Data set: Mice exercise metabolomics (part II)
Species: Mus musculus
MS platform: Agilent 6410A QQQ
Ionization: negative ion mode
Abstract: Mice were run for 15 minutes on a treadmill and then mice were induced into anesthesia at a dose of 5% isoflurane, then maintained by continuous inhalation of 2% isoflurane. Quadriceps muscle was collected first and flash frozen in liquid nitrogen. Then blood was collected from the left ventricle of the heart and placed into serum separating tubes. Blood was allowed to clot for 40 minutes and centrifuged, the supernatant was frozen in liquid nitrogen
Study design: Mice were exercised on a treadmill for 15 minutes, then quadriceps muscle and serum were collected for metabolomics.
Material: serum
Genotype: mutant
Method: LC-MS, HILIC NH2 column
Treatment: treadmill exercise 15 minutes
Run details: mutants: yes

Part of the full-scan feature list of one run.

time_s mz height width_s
1048 254.915 9.5e3 42
1049 194.950 4.1e4 13
1052 334.880 7.4e3 36
1057 611.146 4.1e4 7
1057 558.065 1.1e4 17
1057 305.067 4.3e3 8
1057 255.235 4.0e3 161
1058 649.101 5.7e3 7
1061 362.053 5.1e4 7
1061 134.897 1.0e4 6
1061 194.906 7.5e3 7
1061 573.293 5.2e3 8
1062 587.308 6.4e3 7
1062 400.009 5.3e3 6
1063 601.324 8.7e3 7
1067 247.043 6.8e3 9
1067 286.914 5.9e3 16
1069 232.926 9.7e3 14
1069 208.936 8.1e3 16
1069 154.946 4.2e3 22
1072 207.071 4.3e3 56
1076 306.078 6.1e3 10
1077 482.973 8.2e3 26
1078 458.930 6.0e3 26
1078 247.053 5.7e3 6
1081 502.995 1.1e4 19
1083 384.997 6.5e4 24
1083 422.966 7.7e3 24
1084 558.065 7.3e3 19
1085 770.998 8.8e3 21
1085 386.997 6.4e3 23
1085 404.999 6.2e3 26
1085 504.985 4.8e3 17
1086 445.017 2.8e4 21
1086 420.973 1.4e4 24
1087 425.018 2.9e4 18
1087 369.023 1.5e4 24
1088 385.999 8.5e3 24
1088 831.017 4.7e3 21
1089 733.043 6.4e4 18
1089 1119.045 1.4e4 15
1089 211.002 8.2e3 20
1089 267.074 7.7e3 19
1090 347.042 1.1e6 20
1090 695.088 4.1e5 14
1090 1081.090 5.0e4 13
1090 407.004 1.0e4 19
1090 755.041 9.2e3 15
1091 1043.134 9.2e4 12
1091 717.068 1.7e4 17
1091 1065.116 1.2e4 14
1091 1103.071 7.3e3 16
1091 1062.109 4.0e3 10
1092 651.131 6.9e4 6
1092 135.033 1.4e4 19
1094 303.085 4.5e4 8
1094 285.074 1.9e4 8
1094 289.069 9.7e3 5
1094 271.059 4.9e3 6
1106 247.043 6.7e3 21
1106 154.948 4.4e3 20
1107 232.926 1.2e4 19
1107 286.914 7.3e3 18
1109 208.936 9.5e3 20
1112 175.045 7.8e3 88
1119 197.042 4.1e4 10
1119 111.011 2.0e4 11
1119 192.026 2.0e4 13
1119 193.028 5.3e3 10
1119 116.028 5.1e3 11
1121 294.996 1.9e4 14
1122 411.078 5.0e3 12
1122 293.998 4.9e3 11
1129 129.021 1.4e4 8
1129 173.010 1.1e4 8
1129 85.032 4.2e3 7
1138 247.043 5.7e3 57
1148 210.933 5.7e3 27
1167 426.024 6.7e4 9
1168 463.980 8.3e3 8
1174 208.936 1.4e4 54
1174 207.071 4.4e3 100
1175 288.911 5.5e3 51
1177 286.913 1.2e4 53
1178 154.949 5.7e3 70
1179 980.016 4.8e4 273
1179 955.972 1.7e4 273
1179 172.960 1.1e4 86
1179 966.001 6.5e3 272
1189 191.022 5.8e3 39
1196 247.044 4.6e3 47
1199 208.937 1.5e4 129
1206 207.073 4.2e3 39
1231 288.912 6.3e3 134
1240 210.934 6.8e3 137
1242 288.911 5.5e3 16
1251 286.914 1.3e4 137
1259 258.923 5.0e3 38
1259 336.899 4.0e3 4
1264 232.927 2.1e4 129
